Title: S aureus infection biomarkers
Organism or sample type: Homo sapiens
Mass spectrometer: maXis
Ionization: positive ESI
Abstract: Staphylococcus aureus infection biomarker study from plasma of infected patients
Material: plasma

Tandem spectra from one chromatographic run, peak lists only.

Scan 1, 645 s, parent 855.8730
119.052 (14), 133.087 (18), 147.050 (23), 163.082 (10), 207.105 (14), 225.048 (9), 239.103 (9), 251.132 (13), 853.466 (6), 855.870 (999)

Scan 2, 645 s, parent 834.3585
119.053 (21), 133.086 (18), 146.979 (15), 147.046 (23), 163.078 (16), 167.055 (19), 184.072 (26), 207.104 (18), 831.464 (12), 834.359 (999)

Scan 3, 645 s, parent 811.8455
119.051 (29), 133.085 (33), 146.981 (26), 163.080 (23), 184.074 (327), 185.079 (25), 207.105 (19), 239.094 (20), 809.583 (20), 811.845 (999)

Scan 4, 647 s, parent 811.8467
89.061 (20), 146.980 (31), 184.073 (253), 185.080 (20), 186.081 (21), 207.106 (33), 239.098 (17), 750.520 (23), 809.966 (22), 811.846 (999)

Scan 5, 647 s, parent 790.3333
87.096 (22), 119.053 (33), 146.981 (23), 147.052 (24), 184.074 (491), 185.077 (53), 207.105 (38), 731.501 (24), 787.449 (20), 790.333 (999)

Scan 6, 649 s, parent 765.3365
119.051 (55), 184.074 (999), 185.076 (106), 186.080 (42), 189.095 (37), 207.100 (75), 239.093 (33)

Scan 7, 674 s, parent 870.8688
119.054 (69), 133.089 (42), 147.044 (54), 163.078 (115), 207.106 (78), 239.090 (55), 251.136 (54), 252.123 (37), 870.871 (999)

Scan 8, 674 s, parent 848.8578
133.088 (65), 147.045 (87), 164.077 (52), 177.112 (60), 225.043 (73), 251.130 (48), 780.511 (57), 846.466 (66), 848.856 (999)

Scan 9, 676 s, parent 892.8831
89.062 (76), 119.055 (51), 147.050 (68), 163.076 (61), 178.120 (33), 207.107 (64), 239.103 (78), 241.098 (31), 889.873 (31), 892.885 (999)

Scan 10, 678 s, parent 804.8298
119.053 (42), 133.087 (49), 146.985 (56), 163.080 (67), 184.073 (999), 185.079 (84), 603.537 (34), 749.511 (38), 802.970 (50), 804.824 (266)

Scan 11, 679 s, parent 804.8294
133.087 (57), 146.982 (103), 147.046 (43), 184.033 (42), 184.074 (999), 624.506 (33), 802.446 (60), 804.830 (224)

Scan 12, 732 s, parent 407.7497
125.000 (434), 163.016 (959), 174.990 (370), 181.025 (240), 184.073 (999), 185.011 (268), 189.006 (629), 191.002 (260), 203.020 (256), 335.167 (270)

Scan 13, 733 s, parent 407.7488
125.000 (479), 163.016 (988), 170.996 (238), 174.991 (340), 181.026 (244), 184.074 (999), 185.011 (248), 189.006 (604), 191.002 (280), 335.166 (321)

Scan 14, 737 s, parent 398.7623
125.000 (108), 133.970 (121), 163.016 (217), 184.073 (107), 319.194 (206), 331.216 (171), 337.205 (999), 338.208 (202), 339.219 (119), 355.216 (109)

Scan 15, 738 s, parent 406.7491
86.097 (161), 125.000 (338), 163.015 (583), 181.029 (164), 184.073 (505), 333.150 (475), 335.167 (999), 336.170 (181), 351.163 (239), 353.177 (198)

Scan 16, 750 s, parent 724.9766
582.017 (94), 602.027 (73), 663.943 (67), 681.957 (159), 683.955 (197), 701.962 (999), 702.967 (216), 703.959 (386), 711.953 (127), 713.953 (88)

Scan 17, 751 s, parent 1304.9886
622.037 (78), 683.956 (148), 685.961 (76), 701.971 (999), 702.976 (95), 703.968 (465), 704.979 (73), 711.965 (93), 713.965 (42), 1304.984 (119)

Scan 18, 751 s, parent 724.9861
582.018 (105), 601.938 (78), 622.044 (123), 665.958 (80), 681.960 (113), 683.962 (327), 701.971 (999), 702.980 (128), 703.972 (502), 711.967 (199)
